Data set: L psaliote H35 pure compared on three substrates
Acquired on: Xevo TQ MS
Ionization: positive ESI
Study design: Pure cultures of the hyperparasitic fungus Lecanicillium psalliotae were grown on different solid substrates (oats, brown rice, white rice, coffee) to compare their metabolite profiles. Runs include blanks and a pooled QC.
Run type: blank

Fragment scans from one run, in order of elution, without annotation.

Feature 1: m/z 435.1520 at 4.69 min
strong (>30%): 249.0461 353.2210 391.1124 396.2714
medium (5-30%): 123.0851 142.0185 185.0096 213.0358 250.0544 251.0479 260.3227 308.0300 309.0353 332.0052 341.0721 352.2182 354.2336 355.2404 356.2488 375.2861 390.1178 392.1091 393.3106 394.0338 394.3154 397.1733 397.2902 416.2433

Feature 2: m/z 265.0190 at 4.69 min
strong (>30%): 193.0503
medium (5-30%): 139.9463 149.0209 149.0304 160.9617 204.9488
weak (<5%): 121.0232 138.9957 169.9296 182.0424 182.9030 184.0025 185.9037 187.0027 193.1710 194.0472 195.1201 205.8999 221.0458 222.9601 222.9733 223.9133 225.0320 225.1040 226.0601 228.1095 236.0752 249.1697

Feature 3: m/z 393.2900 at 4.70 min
strong (>30%): 173.0965
medium (5-30%): 149.0230 171.0813 174.0997
weak (<5%): 83.0849 135.1123 145.1021 155.0837 165.1641 169.0993 170.1124 173.2114 193.1056 197.1302 199.1102 209.1306 213.1275 214.1304 215.1403 223.1507 235.1566 249.2429 267.1737 268.1836 269.1930 306.8711 335.9943 375.3017

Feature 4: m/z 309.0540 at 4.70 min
strong (>30%): 149.0233 193.0497 265.0690
medium (5-30%): 150.0291 185.1062 194.0529 266.0753
weak (<5%): 121.0280 263.0901 287.0442

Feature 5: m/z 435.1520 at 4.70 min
strong (>30%): 160.0796 249.0484 251.0593 306.2150 310.0292 331.1703 351.2126 353.2261 353.2429 355.2403 396.2679 435.1475
medium (5-30%): 153.1454 158.9597 217.1073 251.8414 293.0952 311.1664 318.8935 320.0350 325.2000 350.0068 362.8974 391.1330 393.1084 393.2950 393.3173 394.0948

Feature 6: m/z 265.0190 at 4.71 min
strong (>30%): 149.0227 193.0500 193.0594
medium (5-30%): 151.0031 191.0066 194.0531 204.9507 221.0431 225.1055 228.2230 246.2926 251.1353
weak (<5%): 131.0874 136.0596 142.0098 146.1019 150.0257 185.0119 195.0225 204.9324 205.9516 207.0261 220.0631 222.9502 225.0323 226.1004 227.0059 246.1177

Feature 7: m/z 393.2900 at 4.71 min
strong (>30%): 173.0949
medium (5-30%): 137.1348 145.1006 174.1012 213.1252 214.1252 268.1809 375.3008
weak (<5%): 95.0848 105.0718 123.1190 131.0843 143.0888 163.1453 169.1032 171.0767 179.1846 183.1216 187.1132 199.1081 199.1193 213.1596 249.1581 273.8675 305.2103 313.0320 349.0603 351.0787

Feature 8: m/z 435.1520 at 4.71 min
strong (>30%): 249.0593 308.2156 352.2119 353.2182 353.2348 354.2208 355.2403 363.0717 393.3094 396.2492 396.2755
medium (5-30%): 201.0689 213.0445 217.0560 227.0817 269.1304 283.1473 311.1659 313.1702 335.2153 351.0948 351.2003 355.2247 372.2369 377.0048 395.0597 396.1758 414.2747

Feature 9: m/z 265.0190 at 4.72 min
strong (>30%): 193.0495
medium (5-30%): 149.0234 160.9608 193.0956 194.0430 194.0565 199.1136 204.9512 205.9132 219.0921 221.0479 223.1076
weak (<5%): 136.8988 138.9971 145.0992 151.9214 158.9164 161.9246 162.9185 185.1366 195.1184 204.9401 208.0320 211.0951 217.9805 222.9646 249.1564 262.8468

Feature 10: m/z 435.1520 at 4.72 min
strong (>30%): 310.1667 353.2172 353.2337 355.2429 390.2157 396.1817 396.2577
medium (5-30%): 187.1114 211.9339 212.1026 251.1708 252.8011 259.0736 262.1315 288.0908 309.2390 334.0182 338.9324 352.2192 354.2343 378.3368 391.1037 393.3010 394.4219 396.1646 396.2856 417.3367 420.1045

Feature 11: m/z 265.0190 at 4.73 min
strong (>30%): 149.0259 193.0477 204.9505
medium (5-30%): 139.0315 160.9591 162.0168 165.0019 178.9684 184.0888 186.1035 194.0576 196.1221 196.9648 198.9357 198.9989 205.9080 209.1357 221.0990 222.9650 224.0458 224.0950 225.0661 226.1030 238.0758 240.0738 246.1427 249.1694 250.1421

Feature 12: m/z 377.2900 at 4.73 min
strong (>30%): 77.0246 77.9165 157.0975 197.1307 199.1528 237.1675 250.1703 251.1786 253.1909 293.2129 293.2260 295.9015 333.1408 335.1685 337.1710 339.0826 340.2433 373.8772
medium (5-30%): 143.9864 211.0073 221.8805 229.1868 231.2357 295.2307 301.0828 307.9290 335.1511

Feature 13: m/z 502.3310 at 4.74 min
strong (>30%): 104.0717 160.8989 194.0641 205.0990 239.1049 248.8329 266.2846 309.1042 330.9953 356.2015 359.7917 360.0258 377.0944 405.0670 415.0100 415.1846 422.1360 422.8483 423.3026 423.7353 432.9423 433.2076 444.0794 459.3032 460.8510 462.2659 464.2218 480.1362

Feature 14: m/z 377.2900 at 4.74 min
strong (>30%): 81.0721 183.1142 225.1645 249.1624 251.1836 253.1956 293.2234 305.0609 321.2650 335.1622 340.2432
medium (5-30%): 119.0933 171.1128 174.0211 183.1217 196.1077 199.1424 209.1326 213.1657 252.1849 254.2002 260.9324 297.8942 309.0952 321.0616 337.1453 340.1999 358.2600

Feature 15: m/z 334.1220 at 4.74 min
strong (>30%): 143.8649 147.1123 172.8588 175.0178 175.9295 211.9018 212.9447 227.0087 227.0219 234.0071 235.1467 235.9377 239.8855 251.9507 252.0779 252.8298 253.9487 255.8277 269.1208 271.1996 283.0996 285.9257 290.0867 293.0271 293.1187 293.2469 294.1153 295.1707

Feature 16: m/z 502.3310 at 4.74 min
strong (>30%): 502.3235
medium (5-30%): 98.9879 185.9903 206.9246 207.0781 242.0457 243.1713 259.0792 271.9629 300.8115 309.1015 313.9426 327.0279 330.8153 335.7174 344.9795 351.7658 377.8115 397.8338 399.1003 401.0814 412.2285 416.1752 419.1441 426.1242 447.0517 461.1905 466.3739

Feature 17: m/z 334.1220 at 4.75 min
strong (>30%): 175.1145 251.0259 276.9644 295.1734
medium (5-30%): 81.0705 95.0914 147.1146 153.0546 172.8521 172.8645 175.0863 207.1064 217.8501 219.0292 225.0513 227.9645 235.9335 238.0589 243.8610 249.0567 251.0714 252.8272 253.8282 293.0008 293.8586 294.1228 307.0998 319.1382

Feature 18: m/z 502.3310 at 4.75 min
strong (>30%): 502.3364
medium (5-30%): 86.0967 163.0075 187.0885 222.9609 277.0465 293.1020 333.1675 377.8098 406.1961 406.9673 407.4564 409.2522 415.9632 419.1415 422.8756 434.0514 437.8636 444.2617
weak (<5%): 147.0676 311.1235 331.8045 369.1804 375.0609 391.0975 403.8317 467.3453 495.6705

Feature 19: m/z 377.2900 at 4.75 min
strong (>30%): 183.1155 211.1451 251.1759 266.0943 293.2256 335.1696 340.2379 377.2845
medium (5-30%): 81.0695 157.1004 199.1541 212.1414 223.1458 237.1568 252.1788 252.1919 253.1850 253.1988 269.2190 274.8975 294.0207 294.2246 296.2469 307.2341 307.2484 333.1522 335.2848 368.3419

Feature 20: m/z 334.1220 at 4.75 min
strong (>30%): 91.0535 172.8640 172.8799 175.8699 195.1169 209.9604 215.1172 217.8644 219.8655 222.9715 231.9185 237.0534 246.8893 248.9615 251.0733 252.8199 253.0117 253.0900 267.0905 271.2066 276.9698 277.9670 293.0366 293.9666 293.9883 296.2101 316.0710
medium (5-30%): 210.1264

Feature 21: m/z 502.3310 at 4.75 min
strong (>30%): 441.2133 502.3365
medium (5-30%): 140.9843 214.9952 227.1741 257.9833 299.1459 303.8228 315.0842 363.0560 364.1189 373.8862 375.7997 378.7282 399.8706 405.7761 418.9074 422.1449 439.6776 443.2102 453.0992 455.2009 457.2097 460.2863 460.3271 461.2370 476.2296 497.2689

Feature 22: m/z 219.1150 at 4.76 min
strong (>30%): 96.9617 137.9908 203.1416
medium (5-30%): 57.0435 75.1063 95.9706 100.9342 107.9475 123.8785 135.9192 139.9081 139.9664 141.0128 149.1002 151.0336 159.1104 201.0346 201.0470

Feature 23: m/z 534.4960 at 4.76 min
strong (>30%): 276.2656 464.2571 494.0675
medium (5-30%): 203.1979 232.0562 249.1243 250.2473 257.2721 258.2419 262.2655 284.2617 294.2816 297.9521 318.7921 327.7184 354.2901 359.8065 373.9799 386.8600 390.0598 414.6694 415.0294 434.8604 475.1823 493.0984 504.4815 516.4796 517.2200

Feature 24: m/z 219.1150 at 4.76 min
strong (>30%): 96.9608 137.9896 203.1434
medium (5-30%): 94.9545 95.9732 97.9694 107.0488 115.9706 121.1002 124.0493 128.9541 132.0436 137.9228 138.9657 139.0592 139.9235 141.0108 159.0238 160.0018 178.1285 179.0702 180.0300 201.0498 204.1532 206.1044
weak (<5%): 142.0671 147.0583 202.0473

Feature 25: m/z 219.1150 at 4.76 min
strong (>30%): 96.9595 137.9848 203.1458
medium (5-30%): 79.0542 84.9594 87.9565 95.9725 95.9798 97.0387 100.9542 121.0994 135.9256 138.9617 138.9963 141.0123 145.0565 153.8941 160.0025 162.0570 162.0743 178.0078 182.0431 193.1009 194.1096 201.0402 203.1023 204.1441 208.1251

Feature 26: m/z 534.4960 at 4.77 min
strong (>30%): 259.2370 276.2702 277.2758 402.1970
medium (5-30%): 107.0839 121.1037 225.9957 244.9395 245.2274 252.1775 258.2439 262.2392 262.2526 263.2553 272.2563 277.2127 277.9105 281.0574 334.2132 342.9058 363.7910 387.1062 408.2139 433.7724 495.2885 516.1975 517.4759 527.1315

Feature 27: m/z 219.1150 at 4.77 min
strong (>30%): 95.9749 96.9616 137.9887 139.9661 203.1438
medium (5-30%): 69.0736 97.9618 102.9515 128.9487 136.9704 136.9901 138.9924 140.9631 141.0150 144.0941 150.0609 152.0753 154.9917 160.0005 161.1277 178.0127 179.0398 186.2084 201.0471 201.0638 204.1479 205.0950 205.1456

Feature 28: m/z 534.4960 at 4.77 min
strong (>30%): 276.2714
medium (5-30%): 95.0892 105.0737 111.0812 149.1364 218.0048 233.2266 247.2530 258.2435 281.0434 281.0625 281.0928 281.1108 294.2711 295.2856 307.9057 314.2693 319.1622 335.1912 371.4362 376.8331 388.1984 391.0880 423.4785 435.1494 445.8171 489.1850 494.0845

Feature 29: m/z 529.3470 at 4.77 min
strong (>30%): 68.9556 76.0986 82.0227 114.1562 126.1512 133.1269 137.0418 140.9875 181.1277 187.0172 220.1640 234.8847 245.8277 271.1457 272.0717 273.0174 276.2778 284.0146 295.0772 306.8454 310.3596 314.7948 321.8724 377.0563 428.0891 444.0826 485.9035 492.0309

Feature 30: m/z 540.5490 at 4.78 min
strong (>30%): 501.3512 522.5197 523.5295
medium (5-30%): 89.0628 243.0693 256.2610 262.2430 266.2864 267.2851 284.2783 284.2945 305.1801 331.7676 334.1379 361.8591 389.3804 413.2249 461.3038 499.2682 499.3112 501.3232 502.3181 502.3505 511.1366 514.7651 519.3467 524.5286 534.1888

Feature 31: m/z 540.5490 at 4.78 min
strong (>30%): 501.3515 522.5192
medium (5-30%): 197.0404 256.2686 277.1537 284.2962 285.2969 302.3115 349.1756 367.1723 421.0020 422.9469 441.8059 465.1686 470.3619 501.3953 502.3412 503.3418 519.3663 523.5303
weak (<5%): 155.0902 169.0456 256.2565 455.3418 490.2809 495.1610 501.3204 524.5615

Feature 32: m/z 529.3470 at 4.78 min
strong (>30%): 109.1265 124.9752 146.1032 269.0117 322.7802 331.9458 359.9330 368.7883 377.3083 397.0077 403.7761 405.7575 411.4439 420.0764 427.1638 433.1885 447.1405 448.1573 450.7801 451.2140 468.4648 471.1026 485.0890 487.6885 490.3541 505.7965
medium (5-30%): 284.7746 512.4926

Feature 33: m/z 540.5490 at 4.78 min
strong (>30%): 266.2883 284.2921 501.3508 501.3731 522.5250 523.5255
medium (5-30%): 173.9287 222.0575 256.2609 262.2520 329.0643 410.9975 415.8453 436.1008 439.8074 441.8212 442.7627 448.1195 449.1579 459.1768 483.2758 484.1170 502.3356 502.3651 504.5134 519.3550 521.1502 533.9474

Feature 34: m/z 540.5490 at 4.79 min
strong (>30%): 284.2945 501.3503 522.5211 523.5268
medium (5-30%): 256.2639 262.2501 345.9052 360.4302 376.0647 406.2567 416.2608 417.3662 455.2746 461.1479 469.2613 478.1547 478.2048 479.1941 482.2828 502.3557 504.7601 505.5113 519.3804 524.5270 526.2352
weak (<5%): 249.1576 385.0759 480.2260

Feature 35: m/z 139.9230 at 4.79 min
strong (>30%): 102.0140
medium (5-30%): 60.9883 68.0765 92.9521 98.9610 112.0439
weak (<5%): 100.9570 114.9087 128.0645

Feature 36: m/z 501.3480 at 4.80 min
strong (>30%): 117.0917 125.0051 177.0539 232.9458 251.9084 292.9555 299.3342 320.2006 326.9711 331.0412 336.3126 339.2442 357.8016 365.0572 368.3494 372.7766 378.0918 398.1437 398.9884 415.0340 418.9375 425.2569 438.8480 445.2715 460.2675 462.3160 463.1816 479.7603

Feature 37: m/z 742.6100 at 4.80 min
strong (>30%): 601.5172 603.5347
medium (5-30%): 216.0330 235.0960 271.0982 288.1158 322.1086 377.0961 391.0984 430.9173 470.9128 484.3071 506.0234 511.9857 536.4198 543.9756 549.2230 552.2211 602.5219 602.5507 604.5273 604.5730 633.3275 640.0430 643.1826 696.5048 703.4109 733.9184

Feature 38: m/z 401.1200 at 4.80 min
strong (>30%): 182.1354 239.2492 267.0750 278.2446 317.9763 319.1920 339.0829 342.2487
medium (5-30%): 119.0845 170.0031 208.0925 241.1924 261.8371 264.0847 274.8625 280.2548 280.9485 296.2533 318.9562 320.0914 334.9002 335.1365 341.9658 344.9843 359.0971 384.2742 385.2762 386.1308

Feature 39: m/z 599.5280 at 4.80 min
strong (>30%): 295.1755 427.1408 514.9506 558.2741 558.3016 559.3073
medium (5-30%): 93.0727 105.0669 109.0978 220.1115 239.1119 241.9797 267.1758 327.0584 342.3284 407.1213 432.4738 446.8199 465.2990 468.3346 469.3040 484.9968 494.7541 499.6924 512.2858 532.8271 558.4165 588.0842

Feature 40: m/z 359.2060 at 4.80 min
strong (>30%): 104.0309 163.1151 188.0511 200.0923 215.8379 239.2327 277.0942 278.2370 278.9427 279.0813 279.1109 288.1789 291.0295 296.2587 297.0561 297.1200 299.0173 319.9920
medium (5-30%): 123.1209 146.9325 229.9362 249.8650 268.9697 280.1363 281.2070 282.9325 285.2335 334.0840

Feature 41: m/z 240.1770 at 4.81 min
strong (>30%): 116.9413 124.9396 128.0672 159.0206 171.1152 173.0930 183.1169 183.1747 197.9335 199.0774 201.0085 209.0882 225.1093
medium (5-30%): 114.9537 128.1417 143.1107 144.1003 151.0779 178.9718 196.1156 197.1131 198.0881 201.0768 207.0291 212.0674 213.1236 215.0772 224.0269

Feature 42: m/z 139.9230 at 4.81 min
strong (>30%): 102.0135
medium (5-30%): 60.9856 97.9623 120.0227 128.0592
weak (<5%): 61.0217 61.0435 98.9630 99.0125 99.9636 115.0562 120.0339 123.0490 127.0524

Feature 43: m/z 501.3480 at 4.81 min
strong (>30%): 86.0987 102.0916 220.9447 221.0364 223.9097 247.0608 259.0039 265.2415 319.1099 324.0415 327.1128 331.0055 337.9384 351.7774 362.0803 374.7941 376.8023 377.0541 379.1230 413.1042 422.0374 422.1466 443.2392 443.2574 445.2771 462.3672 483.3787 496.8404

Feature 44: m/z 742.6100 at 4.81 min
strong (>30%): 601.5162
medium (5-30%): 306.2751 317.0757 362.8209 391.3152 416.9155 434.3194 437.4042 439.7370 486.2249 511.1191 512.6950 535.3069 585.3270 589.3385 598.3755 599.9644 602.5252 603.5346 605.2499 606.6562 623.8820 623.9520 627.4266 637.5530 647.0812 648.5979 654.2201

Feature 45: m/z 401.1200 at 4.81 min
strong (>30%): 200.9072 229.0542 245.9305 279.9613 307.1525 319.1861 319.2003 382.2234 383.0854 384.1915 384.2662 384.2926
medium (5-30%): 201.0719 221.9697 237.1216 247.8889 262.8698 287.8900 293.0333 298.2613 302.8598 307.0618 309.7979 310.1104 325.2568 333.2194 359.8843 366.2564

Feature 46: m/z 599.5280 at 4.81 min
strong (>30%): 558.3010 559.2850
medium (5-30%): 131.0843 134.0545 189.1619 209.1084 249.1709 293.1535 295.1655 378.0410 381.2128 386.0902 429.0078 468.4464 486.7525 490.0135 492.0234 496.1014 496.5651 497.0797 507.2630 517.2841 518.1498 519.0699 540.3022 559.3066 576.2739 599.5355

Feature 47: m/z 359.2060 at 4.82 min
strong (>30%): 167.0636 202.9211 217.8576 217.8747 231.8774 260.8333 277.0713 297.1841 328.1223 341.0940 342.2911
medium (5-30%): 129.0384 203.1351 233.8952 253.9736 259.8246 277.9358 279.1112 280.1231 290.1897 292.0982 300.8478 300.9580 303.1945 318.2927 319.0734 338.2710 340.0979

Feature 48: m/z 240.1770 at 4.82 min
strong (>30%): 124.8960 132.9626 142.0762 157.9790 160.9141 161.0432 165.9286 167.0774 171.1133 187.0776 197.1239 197.1337 199.0278 199.0521 200.2011 201.0782 202.0112 202.0275 212.0961 222.1110 224.1656
medium (5-30%): 148.1194 159.0313 159.9363 162.9155 198.1431 199.0136

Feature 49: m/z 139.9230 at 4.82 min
strong (>30%): 102.0138
medium (5-30%): 60.9863 98.9645 120.0210
weak (<5%): 78.9931 99.9589 100.9590 115.0591 116.1585 125.0231 138.0204

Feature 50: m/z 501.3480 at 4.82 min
strong (>30%): 163.0207 271.8092 281.9598 331.1703 443.2444 463.1028 472.2240 486.3241
medium (5-30%): 202.0804 206.1156 206.9214 219.0787 274.9911 315.8178 326.0559 326.3681 346.0303 397.4165 399.6568 413.7284 418.2793 419.7986 421.8044 429.1976 441.1942 445.2651 456.9916 463.2962

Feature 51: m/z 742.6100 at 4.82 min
strong (>30%): 413.3454 601.5093 601.5342 602.5182 603.5334
medium (5-30%): 149.0648 264.9639 308.2911 358.1237 363.0583 422.1296 428.1135 493.1294 497.6861 514.5944 573.9601 576.5164 599.4811 600.4826 603.8058 624.0869 635.9374 646.1621 649.4064 685.4940 705.6248 725.3507 727.5292
